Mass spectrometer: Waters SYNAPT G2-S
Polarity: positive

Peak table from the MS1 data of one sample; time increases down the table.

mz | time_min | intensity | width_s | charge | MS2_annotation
728.985 | 8.75 | 3.7e4 | 27 | 2 |
573.355 | 8.75 | 3.4e4 | 27 | - |
827.026 | 8.75 | 2.9e4 | 14 | - |
603.399 | 8.75 | 2.8e4 | 14 | - |
588.028 | 8.75 | 2.1e4 | 27 | 3 |
720.473 | 8.75 | 1.9e4 | 27 | - |
711.448 | 8.75 | 1.4e4 | 39 | - |
651.736 | 8.75 | 1.4e4 | 35 | - |
799.499 | 8.75 | 1.1e4 | 39 | - |
203.164 | 8.75 | 1.0e4 | 57 | - |
635.405 | 8.75 | 8.9e3 | 43 | - |
700.436 | 8.75 | 6.6e3 | 34 | - |
115.112 | 8.75 | 4.3e3 | 38 | - |
592.378 | 8.81 | 2.3e5 | 14 | - |
184.074 | 8.81 | 1.7e5 | 18 | - |
687.438 | 8.81 | 1.7e5 | 25 | 2 |
570.866 | 8.81 | 1.3e5 | 13 | - |
782.498 | 8.81 | 6.9e4 | 21 | 2 |
684.959 | 8.81 | 5.4e4 | 25 | - |
567.887 | 8.81 | 4.4e4 | 13 | - |
780.018 | 8.81 | 2.6e4 | 25 | 2 |
559.374 | 8.81 | 2.4e4 | 13 | - |
607.711 | 8.81 | 2.4e4 | 25 | - |
622.052 | 8.81 | 1.7e4 | 34 | - |
802.033 | 8.81 | 1.7e4 | 25 | - |
159.138 | 8.81 | 1.6e4 | 61 | - |
667.420 | 8.81 | 1.5e4 | 22 | - |
240.100 | 8.81 | 9.1e3 | 35 | - |
671.084 | 8.81 | 8.7e3 | 34 | - |
147.102 | 8.81 | 7.9e3 | 78 | - |
131.107 | 8.81 | 6.7e3 | 78 | - |
288.192 | 8.81 | 6.6e3 | 43 | - |
835.564 | 8.81 | 4.6e3 | 23 | - |
643.412 | 8.90 | 2.3e5 | 14 | 2 |
548.352 | 8.90 | 1.9e5 | 14 | - |
665.424 | 8.90 | 1.8e5 | 18 | 2 |
738.471 | 8.90 | 1.1e5 | 14 | 2 |
760.485 | 8.90 | 7.4e4 | 23 | 2 |
640.933 | 8.90 | 6.2e4 | 27 | - |
662.947 | 8.90 | 5.3e4 | 18 | - |
736.494 | 8.90 | 3.4e4 | 27 | - |
578.026 | 8.90 | 3.1e4 | 14 | 3 |
758.006 | 8.90 | 3.0e4 | 14 | 2 |
750.006 | 8.90 | 2.4e4 | 39 | - |
673.914 | 8.90 | 2.2e4 | 13 | - |
652.401 | 8.90 | 1.7e4 | 23 | - |
547.356 | 8.90 | 1.5e4 | 23 | - |
656.409 | 8.90 | 1.4e4 | 18 | - |
591.381 | 8.90 | 9.5e3 | 25 | - |
719.448 | 8.90 | 6.4e3 | 35 | - |
103.076 | 8.90 | 6.1e3 | 75 | - |
205.144 | 8.90 | 5.4e3 | 66 | - |
215.145 | 8.90 | 4.8e3 | 30 | - |
716.458 | 8.96 | 1.3e5 | 13 | 2 |
811.519 | 8.96 | 5.1e4 | 13 | 1 |
478.328 | 8.96 | 4.9e4 | 25 | - |
713.980 | 8.96 | 4.6e4 | 27 | 2 |
705.978 | 8.96 | 3.4e4 | 13 | - |
705.465 | 8.96 | 2.5e4 | 23 | - |
809.039 | 8.96 | 1.9e4 | 27 | 2 |
725.450 | 8.96 | 1.8e4 | 22 | - |
831.053 | 8.96 | 1.2e4 | 27 | - |
690.430 | 8.96 | 8.2e3 | 27 | - |
712.454 | 8.96 | 5.5e3 | 23 | - |
266.179 | 8.96 | 5.3e3 | 43 | - |
249.170 | 8.96 | 5.2e3 | 74 | - |
317.212 | 8.96 | 4.6e3 | 22 | - |
522.355 | 9.05 | 1.3e6 | 16 | - | LPC 18:1, C26H52NO7P [M+H]+
544.336 | 9.05 | 1.8e5 | 16 | - |
672.433 | 9.05 | 1.8e5 | 13 | 2 |
599.386 | 9.05 | 1.5e5 | 16 | 2 |
694.445 | 9.05 | 1.2e5 | 16 | 2 |
577.874 | 9.05 | 1.0e5 | 13 | - |
767.492 | 9.05 | 7.6e4 | 18 | 2 |
504.327 | 9.05 | 7.5e4 | 16 | - |
669.954 | 9.05 | 5.8e4 | 13 | 2 |
789.506 | 9.05 | 5.4e4 | 16 | - |
691.967 | 9.05 | 4.6e4 | 25 | 2 |
574.894 | 9.05 | 4.3e4 | 13 | - |
765.014 | 9.05 | 3.2e4 | 13 | - |
787.026 | 9.05 | 2.2e4 | 22 | - |
775.480 | 9.05 | 1.8e4 | 27 | - |
703.435 | 9.05 | 1.3e4 | 22 | - |
595.719 | 9.05 | 9.4e3 | 27 | - |
798.493 | 9.05 | 9.0e3 | 52 | - |
675.421 | 9.05 | 8.1e3 | 43 | - |
650.419 | 9.11 | 1.7e5 | 27 | 2 |
555.360 | 9.11 | 1.4e5 | 13 | 1 |
745.480 | 9.11 | 9.3e4 | 13 | 1 |
647.941 | 9.11 | 5.4e4 | 27 | 2 |
661.953 | 9.11 | 3.9e4 | 13 | 2 |
680.423 | 9.11 | 3.9e4 | 16 | 2 |
743.001 | 9.11 | 3.5e4 | 27 | 2 |
840.540 | 9.11 | 2.7e4 | 13 | 1 |
734.999 | 9.11 | 2.6e4 | 13 | - |
631.395 | 9.11 | 1.7e4 | 18 | - |
646.071 | 9.11 | 1.2e4 | 22 | 3 |
769.495 | 9.11 | 1.2e4 | 65 | 1 |
838.060 | 9.11 | 1.1e4 | 25 | 2 |
668.428 | 9.11 | 7.1e3 | 39 | - |
